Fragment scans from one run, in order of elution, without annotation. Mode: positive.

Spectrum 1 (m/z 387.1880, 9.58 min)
>50% at m/z 385.256.
10-50% at m/z 341.198; 283.158; 288.239; 133.086; 205.200; 276.271; 322.307; 339.349; 186.072.

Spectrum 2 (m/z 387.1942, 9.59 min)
>50% at m/z 385.258; 341.202; 80.948; 284.833.
10-50% at m/z 190.901; 324.780; 126.097; 287.130; 371.225; 190.963.

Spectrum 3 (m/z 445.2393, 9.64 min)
>50% at m/z 445.239.
10-50% at m/z 443.335; 400.241.
<10% at m/z 89.061; 274.124; 107.969; 291.222; 276.985; 399.237; 402.937.

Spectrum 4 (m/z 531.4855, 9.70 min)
>50% at m/z 531.479.
10-50% at m/z 529.554.
<10% at m/z 226.957; 225.154; 528.152; 529.375; 210.116; 363.173; 529.337; 529.406.

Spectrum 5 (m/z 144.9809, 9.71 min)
>50% at m/z 121.964.
10-50% at m/z 144.982; 131.963.
<10% at m/z 119.674.

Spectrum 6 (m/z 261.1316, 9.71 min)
>50% at m/z 261.131.
<10% at m/z 149.058; 109.099; 116.972; 254.896; 220.167; 251.909; 220.873.

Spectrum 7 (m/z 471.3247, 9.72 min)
>50% at m/z 471.328.
10-50% at m/z 469.318; 445.251; 469.200.
<10% at m/z 272.228; 137.010; 423.308; 343.143; 424.164; 248.811.

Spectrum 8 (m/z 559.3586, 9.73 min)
>50% at m/z 87.044; 556.372; 342.773; 134.090; 557.362.
10-50% at m/z 457.294; 542.378; 182.871; 124.080; 203.124.

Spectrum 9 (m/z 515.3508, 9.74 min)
>50% at m/z 515.354.
10-50% at m/z 191.899; 185.945; 513.210; 89.055; 513.365; 512.499.
<10% at m/z 252.812; 469.318; 198.881.

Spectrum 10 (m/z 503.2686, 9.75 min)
>50% at m/z 501.330.
10-50% at m/z 300.957; 129.053; 167.918; 399.239; 165.039; 185.892; 457.285; 295.119; 415.228.

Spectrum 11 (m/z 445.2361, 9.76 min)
>50% at m/z 445.240.
10-50% at m/z 443.330; 399.240; 443.292.
<10% at m/z 311.206; 231.972; 90.974; 205.122; 438.866; 118.119.

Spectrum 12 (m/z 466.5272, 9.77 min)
>50% at m/z 451.333; 211.090; 347.240; 421.353; 309.164; 450.332; 115.071; 293.997; 296.154; 464.534.

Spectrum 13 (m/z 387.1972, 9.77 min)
>50% at m/z 387.200.
10-50% at m/z 385.257.
<10% at m/z 135.107; 341.197; 255.126; 378.841; 342.205; 315.284; 383.937; 283.147.

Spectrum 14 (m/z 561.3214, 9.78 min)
>50% at m/z 561.327; 559.384.
10-50% at m/z 559.522; 515.312; 310.310; 457.281.
<10% at m/z 558.966; 552.366; 558.341; 431.352.

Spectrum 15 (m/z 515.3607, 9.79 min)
>50% at m/z 515.355.
10-50% at m/z 190.900; 512.389; 304.992; 513.337.
<10% at m/z 177.111; 171.015; 229.154; 398.019; 513.400.

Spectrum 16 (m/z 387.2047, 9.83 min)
>50% at m/z 387.199.
10-50% at m/z 385.252; 341.202; 204.900.
<10% at m/z 83.903; 339.352; 342.951; 80.947; 236.057; 385.191.

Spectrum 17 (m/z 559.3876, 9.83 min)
>50% at m/z 559.383.
10-50% at m/z 87.042; 557.379; 116.054; 556.368; 515.317; 88.048.
<10% at m/z 148.923; 173.150; 168.090.

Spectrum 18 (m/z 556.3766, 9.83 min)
>50% at m/z 554.426; 87.041; 553.343; 556.371.
10-50% at m/z 554.356; 327.205; 231.208; 371.102; 133.090; 517.987.

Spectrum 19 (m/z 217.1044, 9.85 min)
>50% at m/z 217.103.
10-50% at m/z 80.948.
<10% at m/z 203.129; 90.975; 133.923.

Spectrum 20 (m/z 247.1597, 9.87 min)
>50% at m/z 124.087.
10-50% at m/z 125.088; 148.087.

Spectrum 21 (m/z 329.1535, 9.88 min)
>50% at m/z 329.157.
10-50% at m/z 158.963.
<10% at m/z 131.084; 327.338; 285.899; 245.882; 125.018; 283.260; 311.164; 326.137.

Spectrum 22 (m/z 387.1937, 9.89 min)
>50% at m/z 387.197.
10-50% at m/z 385.254; 385.304; 246.164.
<10% at m/z 341.186; 301.183; 342.768; 123.119; 188.909; 385.197.

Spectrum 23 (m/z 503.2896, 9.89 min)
>50% at m/z 503.283.
10-50% at m/z 501.337.
<10% at m/z 457.268; 335.944; 401.237; 490.207; 500.211; 482.385; 206.874; 351.204.

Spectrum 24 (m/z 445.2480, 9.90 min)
>50% at m/z 445.242.
10-50% at m/z 443.333; 443.298; 111.117; 399.235.
<10% at m/z 87.041; 341.187; 217.045; 284.993; 313.005.

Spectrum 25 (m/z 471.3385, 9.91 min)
>50% at m/z 471.333.
10-50% at m/z 430.997; 468.354; 176.065; 353.260; 284.182.
<10% at m/z 181.098; 414.981; 379.994; 138.050.

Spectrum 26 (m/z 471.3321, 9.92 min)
>50% at m/z 471.326.
<10% at m/z 249.178; 469.370; 455.429; 97.098; 173.018; 140.058; 451.035; 230.206; 140.905.

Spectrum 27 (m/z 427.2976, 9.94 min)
>50% at m/z 427.302.
10-50% at m/z 216.212; 190.900.
<10% at m/z 183.105; 197.993; 424.390; 231.153; 214.115; 425.284; 90.974.

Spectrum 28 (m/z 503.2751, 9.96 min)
>50% at m/z 501.338.
10-50% at m/z 501.297; 415.093; 459.281; 500.372; 201.796; 449.302; 501.392; 441.272; 458.992.

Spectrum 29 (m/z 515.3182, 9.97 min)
>50% at m/z 515.323.
10-50% at m/z 190.906; 177.016; 471.795; 321.282; 162.136; 158.962; 426.791; 513.281; 82.941.

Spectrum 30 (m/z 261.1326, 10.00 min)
>50% at m/z 261.131.
<10% at m/z 210.890; 147.078; 220.880; 259.159; 234.898.

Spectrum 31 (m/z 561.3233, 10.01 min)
>50% at m/z 561.326; 559.377; 559.519.
10-50% at m/z 515.314; 282.277.
<10% at m/z 310.304; 117.092; 282.253; 457.188; 223.880.

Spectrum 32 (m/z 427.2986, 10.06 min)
>50% at m/z 90.977.
10-50% at m/z 247.121; 85.107; 383.698; 172.141; 282.971; 425.273; 404.783; 259.008; 259.127.

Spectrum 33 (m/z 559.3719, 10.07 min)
>50% at m/z 87.044; 556.371; 515.317; 557.370.
10-50% at m/z 526.550; 390.943; 238.207; 521.639; 556.434; 145.084.

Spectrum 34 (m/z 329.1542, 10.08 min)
>50% at m/z 329.157.
10-50% at m/z 284.160; 158.967.
<10% at m/z 263.875; 110.033; 248.018; 271.125; 265.887; 244.251; 281.895.

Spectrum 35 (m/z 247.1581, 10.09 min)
>50% at m/z 124.086.
10-50% at m/z 165.111.
<10% at m/z 181.979; 148.085; 84.065; 125.086; 126.013; 190.118; 80.946; 189.118.

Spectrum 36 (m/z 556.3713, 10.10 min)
>50% at m/z 554.424; 556.368; 553.342.
10-50% at m/z 327.206; 373.098; 553.852; 113.135; 144.071; 373.222; 88.043.

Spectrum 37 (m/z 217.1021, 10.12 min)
>50% at m/z 217.104.
10-50% at m/z 90.975.
<10% at m/z 169.952; 177.085.

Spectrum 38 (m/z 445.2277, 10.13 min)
>50% at m/z 443.291; 443.331; 399.238; 353.232.
10-50% at m/z 442.955; 190.949; 342.195; 439.228; 441.959; 107.958.

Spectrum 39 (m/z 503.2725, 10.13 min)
>50% at m/z 457.279.
10-50% at m/z 459.153; 336.987; 396.989; 402.209; 459.287; 500.585; 168.075; 495.842; 411.274.

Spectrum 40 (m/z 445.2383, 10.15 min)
>50% at m/z 445.241.
10-50% at m/z 399.225; 443.338.
<10% at m/z 443.299; 236.994; 341.190; 107.967; 183.027; 443.249; 342.204.

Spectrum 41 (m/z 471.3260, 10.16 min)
>50% at m/z 471.329.
<10% at m/z 468.393; 425.285; 180.920; 467.973; 335.282; 82.937; 105.072; 329.841; 468.542.

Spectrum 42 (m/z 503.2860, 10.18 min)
>50% at m/z 503.279.
10-50% at m/z 501.335; 165.925.
<10% at m/z 80.947; 304.821; 333.833; 457.273; 184.857; 269.993; 308.835.

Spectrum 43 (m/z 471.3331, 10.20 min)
>50% at m/z 471.328.
10-50% at m/z 468.540; 469.204.
<10% at m/z 213.107; 427.988; 207.147; 445.210; 107.964; 283.171; 316.841.

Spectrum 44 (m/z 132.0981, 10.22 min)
>50% at m/z 86.095.
10-50% at m/z 132.102; 121.965; 110.011.

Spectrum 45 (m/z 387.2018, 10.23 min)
>50% at m/z 387.200.
10-50% at m/z 385.253; 385.314.
<10% at m/z 341.190; 185.893; 284.814; 257.091; 90.974; 283.983; 385.206.

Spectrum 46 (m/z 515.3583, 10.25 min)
>50% at m/z 515.360.
<10% at m/z 390.761; 166.083; 512.290; 176.028; 164.080; 273.792; 318.799; 176.146; 266.913.

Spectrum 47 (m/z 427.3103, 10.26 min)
>50% at m/z 427.306.
10-50% at m/z 90.978.
<10% at m/z 414.308; 425.474; 159.020; 385.004; 261.074; 361.004; 372.241; 386.990.

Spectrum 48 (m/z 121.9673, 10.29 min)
>50% at m/z 121.966.
<10% at m/z 105.071; 80.940.

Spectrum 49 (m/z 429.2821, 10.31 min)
>50% at m/z 427.304.
10-50% at m/z 90.976; 427.258; 135.007; 243.167; 260.147; 400.120.
<10% at m/z 163.059; 208.904; 246.030.

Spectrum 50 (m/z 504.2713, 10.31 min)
>50% at m/z 501.349; 457.289; 150.194; 461.218; 493.763; 252.267.
10-50% at m/z 279.882; 502.526; 146.018; 399.214.

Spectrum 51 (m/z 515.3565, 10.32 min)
>50% at m/z 515.353.
10-50% at m/z 412.275.
<10% at m/z 140.069; 148.936; 463.862; 513.520; 115.966; 181.953; 445.000; 472.990.

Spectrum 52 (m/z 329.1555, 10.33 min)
>50% at m/z 283.152; 90.977.
10-50% at m/z 212.885; 233.874; 327.204; 260.945; 224.855; 232.901; 137.059; 235.900.

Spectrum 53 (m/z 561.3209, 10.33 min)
>50% at m/z 561.325; 559.379.
10-50% at m/z 559.516; 515.319.
<10% at m/z 474.282; 282.280; 299.292; 324.024; 488.367; 521.785.

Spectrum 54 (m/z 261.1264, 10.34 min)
>50% at m/z 261.129.
<10% at m/z 125.069; 176.019; 219.126; 233.897; 199.884; 228.888; 221.154.

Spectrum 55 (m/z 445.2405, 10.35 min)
>50% at m/z 445.240.
10-50% at m/z 399.232; 443.292; 443.326.
<10% at m/z 443.217; 277.066; 300.235; 184.896; 158.984; 208.889.

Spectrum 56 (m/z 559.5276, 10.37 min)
>50% at m/z 559.519.
10-50% at m/z 515.318; 235.161; 355.006; 264.184; 87.045; 189.137; 457.259; 170.157; 343.781.

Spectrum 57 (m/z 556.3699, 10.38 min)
>50% at m/z 554.432; 556.367.
10-50% at m/z 553.351; 87.044; 327.199; 509.414; 203.125; 90.979; 319.214; 311.298.

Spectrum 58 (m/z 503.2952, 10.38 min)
>50% at m/z 457.276; 399.244; 458.286; 312.302; 501.306.
10-50% at m/z 445.243; 298.871; 462.965; 501.518; 135.080.

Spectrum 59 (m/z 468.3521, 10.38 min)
>50% at m/z 466.538.
10-50% at m/z 90.977; 468.355; 421.350; 466.671; 80.948; 117.090; 239.148; 451.376.
<10% at m/z 263.107.

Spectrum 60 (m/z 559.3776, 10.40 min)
>50% at m/z 87.042; 556.416; 556.369; 457.275; 311.101; 515.308; 182.995; 210.118.
10-50% at m/z 557.563; 521.089.

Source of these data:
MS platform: maXis
Study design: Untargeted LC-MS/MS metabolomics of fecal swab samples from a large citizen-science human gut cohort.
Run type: blank
Title: AmericanGut3K dataset
MassIVE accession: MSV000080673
